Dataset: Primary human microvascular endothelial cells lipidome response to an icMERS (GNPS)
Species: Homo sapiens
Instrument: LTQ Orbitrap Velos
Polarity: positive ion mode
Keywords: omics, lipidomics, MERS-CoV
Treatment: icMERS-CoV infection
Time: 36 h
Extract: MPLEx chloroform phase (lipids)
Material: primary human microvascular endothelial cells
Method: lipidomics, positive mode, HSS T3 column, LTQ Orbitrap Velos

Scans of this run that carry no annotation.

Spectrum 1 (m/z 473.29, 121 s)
223.2745	2
235.0721	3
253.0263	3
263.1180	2
269.2374	3
270.1046	2
281.1338	2
283.1258	6
295.1037	2
329.1007	4
343.0833	6
359.2868	2
361.3586	6
373.2397	4
396.3140	3
413.1080	3
413.9188	3
415.0541	5
417.1943	100
427.2885	3
428.1389	6
429.1761	3
455.1473	15
456.2057	15
457.2957	4

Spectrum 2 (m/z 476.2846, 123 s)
109.0444	4
123.0428	11
125.1413	4
139.0424	4
151.0551	6
157.1227	5
179.0242	7
183.1570	7
214.9191	4
257.0184	4
276.1641	4
286.0839	4
289.9844	6
303.2889	5
329.1942	8
346.2550	16
349.3098	4
360.1575	6
376.1675	4
383.2650	6
395.2747	6
397.2931	5
398.1816	6
399.2577	8
412.2515	5
413.2428	10
420.2905	15
423.4598	6
425.4307	4
431.4468	9
433.0678	6
434.9603	10
441.2265	39
444.3822	6
458.0974	21
459.2005	100

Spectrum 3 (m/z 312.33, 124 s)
110.0924	5
125.9646	6
138.1027	11
149.1751	5
153.0832	13
154.0428	18
156.8857	4
173.0073	5
181.1790	20
183.1620	26
184.1556	6
185.0486	7
191.0286	8
199.1694	5
204.2574	4
205.1878	6
207.1224	6
209.1973	13
212.0099	8
214.0030	3
220.2433	6
225.1995	15
228.2500	4
253.1050	14
254.1569	11
255.2180	17
262.7794	4
266.0969	8
267.2162	17
271.7844	21
276.1216	11
277.3370	12
284.2339	10
293.0844	3
294.2589	100
295.3582	43

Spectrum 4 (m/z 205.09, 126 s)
123.8594	18
147.0026	24
154.9439	17
162.9304	22
163.1098	22
174.8245	17
182.9149	18
187.1111	22
205.0862	100

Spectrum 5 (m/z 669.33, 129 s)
183.1770	9
215.2546	3
277.1840	4
283.1492	4
295.2847	89
340.0289	38
365.2857	3
370.3985	3
399.1328	3
405.3397	3
409.1656	5
417.0284	3
466.7711	11
477.4134	4
479.3323	4
484.3714	11
527.0471	2
537.1404	4
539.4188	4
553.4420	5
557.1416	3
559.4542	5
564.5538	3
565.2639	5
571.0407	3
574.8661	12
580.6027	6
595.3736	9
597.3001	4
607.4547	4
609.4555	10
625.0984	5
650.4183	2
651.4398	16
652.4195	100
653.5053	9

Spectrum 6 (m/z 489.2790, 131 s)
189.0467	9
193.9554	9
209.2010	7
223.1966	11
227.0675	15
246.1328	14
252.1997	11
255.0597	12
281.0439	9
283.1512	15
295.2594	20
311.1792	10
312.3171	12
313.2662	10
330.1008	16
337.3812	8
347.0116	15
357.3755	21
369.2384	11
384.2155	9
387.4210	12
391.0880	13
394.4052	7
401.2210	20
412.8922	13
427.2680	10
429.5226	19
430.6955	10
433.2418	32
444.3769	23
445.2033	12
453.1524	43
454.0185	15
471.2992	97
472.4099	100
480.8936	47

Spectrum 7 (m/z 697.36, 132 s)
220.2678	3
305.3118	9
320.8201	3
323.2993	81
340.0292	9
367.3695	5
395.4460	4
425.3003	3
426.8102	3
438.4341	3
451.0205	3
453.1140	3
479.3420	8
493.4372	6
523.1808	2
526.1482	3
539.2018	2
567.1335	8
574.1537	3
577.0835	2
586.3363	3
599.1055	2
613.0250	3
637.2784	6
653.1224	3
661.2399	3
663.4218	6
677.5792	5
678.9160	23
680.3253	100

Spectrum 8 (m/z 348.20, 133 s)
101.0815	11
109.1400	3
113.1363	4
115.1305	2
124.0891	4
125.1404	5
129.0790	5
159.1909	7
171.1555	2
213.1964	6
227.0573	14
234.2197	3
243.1589	3
251.2641	2
258.1624	4
262.9753	3
270.2798	2
273.1155	4
276.8924	6
284.9905	17
303.1909	8
304.2073	8
304.8797	3
311.9444	10
313.3358	6
320.0662	7
331.2018	100

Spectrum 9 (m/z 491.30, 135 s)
142.1176	10
172.0819	10
184.0681	17
214.2572	24
232.9867	22
252.1845	11
252.7961	9
265.1854	17
271.1485	16
293.2957	17
311.2535	14
313.2413	11
337.3253	10
343.2401	13
344.1785	19
352.3684	21
357.7547	18
369.8669	18
370.8874	9
382.0345	12
388.1002	12
393.3424	32
395.0144	16
407.1083	11
415.3779	14
428.2079	40
429.9472	17
431.4646	45
434.5147	18
440.4062	12
445.3530	14
447.0293	30
448.0415	23
468.2404	12
473.3426	100
474.2825	77

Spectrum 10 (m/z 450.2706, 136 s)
109.1497	12
123.1532	20
155.1969	23
157.1429	55
161.1976	15
171.1920	20
191.1911	20
196.9189	20
206.2129	17
216.9738	21
245.1866	16
246.2951	22
269.2310	16
271.1436	32
290.2846	18
303.0215	15
315.2866	15
320.0636	52
329.2342	13
332.1053	13
346.1602	15
353.0189	20
381.0612	20
387.3044	56
388.3675	23
389.1729	29
390.1477	17
391.3433	54
392.4483	47
405.2928	56
407.2481	18
408.1341	21
415.2097	69
432.2343	43
432.9426	100
434.0331	35

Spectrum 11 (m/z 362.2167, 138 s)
95.1284	11
97.1175	24
99.1135	36
101.1324	8
111.1496	22
113.1246	14
115.0727	12
123.1461	8
125.0606	9
141.1470	4
145.0846	4
152.8862	5
157.1783	11
162.0472	4
169.1280	4
174.9662	7
215.2558	7
232.1659	6
241.1233	3
243.2320	5
249.1746	5
262.2000	4
265.1366	6
271.2183	7
281.2033	9
287.2333	5
288.2640	4
295.3571	6
299.2383	19
300.3685	4
302.2388	5
303.2591	10
317.1704	16
327.1641	13
344.1591	26
345.1521	100

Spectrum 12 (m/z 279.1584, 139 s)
149.0230	100
261.1422	9
279.1568	42

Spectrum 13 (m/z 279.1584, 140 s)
149.1010	17
167.1754	5
205.0311	100
219.1307	4
221.2230	2
237.7582	5
243.1713	5
261.2471	21

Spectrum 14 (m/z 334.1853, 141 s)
99.1374	55
101.1248	26
109.1247	14
111.1471	16
113.1521	100
123.1124	18
139.1202	8
145.1647	7
146.1454	8
149.1273	12
157.1527	25
159.0309	7
161.0203	5
163.1083	24
167.1171	52
169.1848	79
176.9050	11
183.1615	11
193.0958	6
194.1328	10
219.0582	13
221.9077	7
227.2222	16
241.0782	8
243.0556	18
257.1989	4
259.2619	24
271.2236	12
274.0515	4
278.0727	16
287.1428	5
289.0320	4
290.0077	6
299.2719	38
317.1751	57
319.3360	6

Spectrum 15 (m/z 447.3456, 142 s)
141.1407	98
149.0820	12
167.0735	2
173.1266	2
219.1517	4
224.1686	2
286.2808	2
289.1636	100
305.6789	3
307.1888	39
334.6599	2
370.8387	4
372.6765	2
385.0651	2
387.0523	2
388.0359	2
402.7549	7
405.1832	2
413.2319	3
416.0242	3
429.2634	34
430.2616	23
431.1540	29

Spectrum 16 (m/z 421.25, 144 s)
110.9724	3
123.1186	5
129.1249	3
154.9337	6
157.0506	4
165.1380	4
172.1024	7
175.0882	4
187.0500	5
190.0789	3
204.9402	3
233.0944	4
265.1580	11
267.3109	4
273.2049	4
281.2656	4
291.1283	10
295.2380	4
309.2386	4
317.0277	3
321.1199	4
333.3466	8
345.8173	3
349.2605	5
359.1794	4
361.1101	16
363.2246	3
368.1785	5
376.3596	100
377.2602	5
385.0679	5
386.3807	9
392.8993	8
394.9380	5
403.2701	34
404.2961	20

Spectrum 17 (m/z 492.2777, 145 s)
123.1231	27
131.0008	8
137.0739	14
169.1031	16
197.0757	10
237.0352	8
245.9202	9
247.1139	21
254.1924	15
259.2202	9
264.2550	8
282.9333	12
285.0578	15
291.1394	14
309.2523	8
313.2542	8
347.1238	16
350.6763	11
352.3009	18
361.2159	11
363.3217	28
383.3194	27
393.3836	13
394.8643	38
395.9453	15
400.9708	10
417.6634	10
419.3459	11
433.1976	23
447.3329	8
448.3319	15
450.8619	11
458.3420	13
474.8278	100
475.4603	77
476.2861	24

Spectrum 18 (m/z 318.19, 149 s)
97.0780	12
99.1049	14
101.1243	3
109.1335	8
111.1291	6
113.1400	12
115.1468	7
125.1169	8
127.1544	4
141.0492	3
153.1677	4
157.0341	24
165.1777	3
171.2153	4
191.1845	2
195.1394	3
201.2002	3
215.1889	2
216.9849	3
243.1186	9
251.1809	3
255.1884	8
255.9190	4
273.2173	17
275.0297	3
283.2379	14
300.3155	9
301.1574	100
302.2231	3

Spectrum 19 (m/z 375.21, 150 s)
128.1352	7
135.0780	8
143.1689	9
158.0783	6
170.1883	11
182.1436	6
207.2591	14
211.2010	5
213.1365	6
231.2591	5
232.9203	8
245.2780	10
249.0551	20
271.2616	6
284.2720	8
287.0827	10
293.2807	13
294.2863	18
298.3291	20
303.0715	16
304.2063	7
309.0283	9
311.1467	6
312.3301	7
313.2513	12
315.1032	29
316.1333	7
317.1296	19
328.1028	20
339.2612	27
340.2508	8
341.2361	7
351.8126	6
357.2196	100
358.2775	69
359.1142	6

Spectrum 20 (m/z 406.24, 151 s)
97.0415	20
115.1091	12
123.0970	8
125.0959	7
137.1416	10
138.1604	7
139.1552	13
140.1314	8
153.1059	9
155.1555	7
179.1088	7
205.0676	6
228.9054	9
245.2519	9
260.8019	7
276.1235	66
287.1552	8
290.2499	12
291.1670	9
318.1282	8
325.1608	27
329.1792	13
332.1625	16
342.1011	7
343.2155	43
350.2127	8
355.3431	9
360.3792	18
361.2230	41
362.0083	9
371.1972	21
378.2606	18
388.1660	51
389.2271	100
390.3429	8
398.2949	8

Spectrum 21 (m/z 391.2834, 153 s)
71.0699	13
113.1469	25
148.9809	100
167.0308	16
261.0942	17
275.2375	2
279.0630	55
279.6964	3
293.0797	4
303.1251	2
317.3245	5
328.0353	3
331.2461	2
347.2471	4
373.1839	20
374.1926	15
374.8445	3
382.2260	3

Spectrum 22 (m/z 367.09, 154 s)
123.1112	4
181.1443	3
207.1376	3
209.2175	2
223.2802	6
237.1337	3
251.1891	5
267.1142	3
268.9877	5
269.8522	2
277.2387	3
279.2337	3
307.1888	8
309.0345	100
321.2211	8
323.0465	4
331.3995	4
340.0664	31
348.4200	3
349.3373	48
350.3479	6

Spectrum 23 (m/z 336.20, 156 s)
82.1059	3
95.0911	7
96.0455	7
99.0353	3
113.9703	5
115.1240	7
121.1228	3
127.0438	6
128.1709	3
137.9397	3
139.0967	8
141.1136	10
164.1624	7
182.1987	5
197.0235	5
198.2164	8
230.2422	15
237.1507	3
244.2016	4
245.2092	4
249.9387	3
256.8875	3
265.0842	3
266.1597	4
269.0316	10
271.1106	10
273.1111	13
274.2024	4
275.0310	14
278.1454	5
291.2395	8
299.8654	6
301.1819	16
318.2007	74
319.2333	100

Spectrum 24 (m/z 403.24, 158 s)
99.1025	4
148.1414	5
165.2120	11
169.0245	9
197.1701	6
202.1134	49
203.0780	64
204.2487	14
213.1386	8
216.1977	6
217.0868	4
241.1993	6
242.2299	8
246.1852	8
249.2071	4
268.3083	15
275.1746	4
283.1689	8
285.0767	4
293.2234	4
299.2063	5
304.1910	7
306.0339	4
329.0638	6
330.2259	5
340.2632	7
343.2332	6
347.0482	5
358.3909	21
361.1234	8
368.2603	7
375.0808	4
385.3027	100
386.3284	70
387.2468	4
390.0762	8

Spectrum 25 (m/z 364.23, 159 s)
99.0275	6
113.1545	9
115.1548	12
124.9820	12
157.0233	11
169.1630	16
185.1597	5
192.9376	7
194.0568	4
199.1310	5
202.9731	13
232.1310	7
234.1356	11
243.1322	8
244.2353	5
251.0853	16
260.8479	5
262.1661	4
273.1177	5
275.1554	6
282.2616	4
284.2539	7
285.1210	5
294.1210	6
301.0885	19
304.3267	5
318.2109	5
319.1277	5
320.3295	10
323.2126	5
329.2139	8
346.1809	100
347.2213	54
348.0957	6
355.7939	16
361.3623	8

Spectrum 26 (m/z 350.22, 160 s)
103.0753	7
113.1331	6
115.1270	12
141.1552	9
147.0779	12
150.1684	4
156.0880	6
157.1508	9
161.0824	7
170.9907	4
192.0155	5
211.2039	5
225.1847	5
234.2829	18
243.2086	8
249.1495	7
252.0150	21
272.1472	6
275.2521	8
276.3044	12
287.1396	14
292.2415	25
294.2166	5
295.1380	7
305.1524	13
306.0309	7
306.9139	9
308.2054	5
310.0255	5
314.3782	15
315.2817	9
317.8992	5
331.1124	7
332.2191	100
333.2179	37
341.7966	8

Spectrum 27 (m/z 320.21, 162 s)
97.1176	10
99.1376	9
109.1356	6
115.1435	5
123.1157	4
131.1264	3
139.1008	3
157.0690	10
159.2048	4
169.1395	4
179.0802	3
185.1473	4
193.1922	4
202.1797	3
206.0244	4
217.0330	3
223.1553	5
239.2452	3
240.2705	4
241.1021	4
243.2311	2
256.2914	2
257.1874	19
260.9006	8
262.3036	3
265.1185	3
274.2062	3
275.1047	35
276.1531	7
278.7857	3
285.1067	36
291.9754	5
302.1184	57
303.2322	100
304.1334	5
311.7017	3

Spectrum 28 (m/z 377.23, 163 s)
205.1518	4
247.1568	5
248.1551	4
259.1960	4
260.1636	4
276.2451	5
277.1250	4
281.1549	7
293.2421	5
297.2140	4
299.0826	4
301.2267	4
302.3052	4
303.2695	5
305.1310	4
313.0990	4
314.1175	4
317.1905	9
321.1632	5
322.3350	4
330.3390	4
331.2330	26
332.1735	4
333.2619	6
334.2928	7
335.2159	6
341.2063	9
342.1702	5
345.1433	9
346.1808	7
349.2495	7
359.2153	100
360.1801	42
361.1612	6
368.3270	60
369.3070	16

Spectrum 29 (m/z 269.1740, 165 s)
95.0850	20
107.0851	10
109.1008	39
121.1008	10
123.0802	5
123.1165	29
125.0594	7
135.0802	10
135.1165	8
137.0959	9
137.1321	6
139.0752	20
149.0957	8
149.1324	5
151.1478	19
153.0907	25
161.1320	5
163.1478	39
165.1634	76
167.0700	13
167.1063	10
177.0907	6
179.1427	7
181.0856	12
181.1583	18
187.1478	7
189.1633	6
191.1427	14
195.1013	6
205.1585	24
207.1376	12
209.1532	100
223.1689	10
233.1532	26
251.1637	31
269.1740	60

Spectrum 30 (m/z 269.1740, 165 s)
151.1678	4
165.2163	3
177.2081	4
181.1683	5
187.1877	3
189.2051	7
191.1855	3
195.1641	4
205.1973	16
207.1790	8
209.1823	15
215.1977	2
223.1991	13
233.1842	36
251.1802	100

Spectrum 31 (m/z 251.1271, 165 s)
149.0594	42
205.1219	67
233.1169	100
241.9871	8

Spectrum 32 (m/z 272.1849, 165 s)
98.0959	65
114.0912	10
116.1065	25
124.0837	10
132.1015	32
146.1166	12
153.0901	12
154.0942	12
156.1377	17
169.0858	21
170.0887	29
174.1488	22
190.1436	17
195.1375	100
197.0797	10
197.9674	7
198.0837	27
198.1574	11
208.1537	22
211.8484	8
216.0494	11
225.1245	13
226.0812	10
226.1512	27
254.1285	8
254.1738	19
255.1584	78
272.1850	81

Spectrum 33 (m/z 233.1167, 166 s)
121.0282	8
149.0596	100
177.0909	3
205.1222	90
233.1172	19

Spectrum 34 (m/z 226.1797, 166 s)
93.0695	2
95.0851	6
97.0644	2
97.1007	5
100.0752	2
107.0852	5
109.1009	2
110.0961	2
111.0801	3
114.0910	4
121.1009	5
123.1167	2
124.1119	4
125.0957	2
128.1068	2
131.0853	1
135.1167	2
138.1274	3
142.1224	2
149.1321	1
163.1479	31
173.1322	8
180.1744	51
181.1584	16
190.1588	3
191.1428	2
198.1849	22
208.1692	57
209.1532	7
226.1799	100

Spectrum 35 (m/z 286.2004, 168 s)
122.9658	3
168.0621	8
198.1352	3
222.2126	6
226.2117	4
229.0643	2
230.1104	3
239.2038	4
240.1305	29
241.1207	2
250.1386	3
251.1833	2
268.1348	60
269.1473	100

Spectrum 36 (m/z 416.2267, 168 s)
123.0670	10
158.9092	2
176.0910	2
202.1020	85
216.1435	100
241.1850	2
284.1739	8
298.1809	7
371.1757	5
398.2583	5
399.2049	8

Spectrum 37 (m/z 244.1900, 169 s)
124.1119	3
140.1069	3
146.0808	38
152.1082	2
163.1478	12
173.1330	5
180.1744	16
181.1586	7
198.1848	12
208.1691	35
209.1563	2
226.1797	100
227.1635	5

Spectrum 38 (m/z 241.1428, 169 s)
95.0848	5
97.1008	13
107.0852	8
109.1007	6
121.1008	12
123.0800	8
125.0595	20
135.0801	6
135.1166	15
137.0959	7
139.0751	28
149.0958	5
149.1322	22
151.0749	4
151.1109	4
151.1478	12
153.0545	16
153.0906	8
155.0704	6
159.1165	13
161.1324	6
163.0752	7
163.1113	10
165.0906	18
167.0699	19
167.1421	5
177.1271	78
179.1427	11
181.0854	5
181.1219	4
187.1115	7
195.1376	24
205.1219	100
209.1170	4
223.1325	65
241.1416	12

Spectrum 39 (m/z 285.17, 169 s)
95.0851	3
107.0851	6
109.1008	3
119.0852	3
121.1008	5
123.0801	4
135.1166	3
137.0595	11
149.1320	4
151.0750	15
151.1478	16
153.0907	4
155.0700	7
161.1322	4
165.0542	4
165.0907	13
169.0857	6
175.1478	7
179.0702	6
179.1063	4
183.0648	14
183.1012	4
193.0855	4
193.1583	4
197.0804	15
203.1428	6
207.1375	5
211.0961	7
211.1689	11
221.1532	17
223.1689	6
229.0984	4
239.1637	86
249.1479	9
267.1586	47
285.1689	100

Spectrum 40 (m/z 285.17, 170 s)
151.1943	3
165.1011	2
183.0920	4
197.0694	6
203.1574	2
207.2155	3
211.1621	3
221.1743	12
223.2630	3
225.2355	3
229.0898	13
239.1867	75
249.1696	8
267.1454	100
268.0962	5
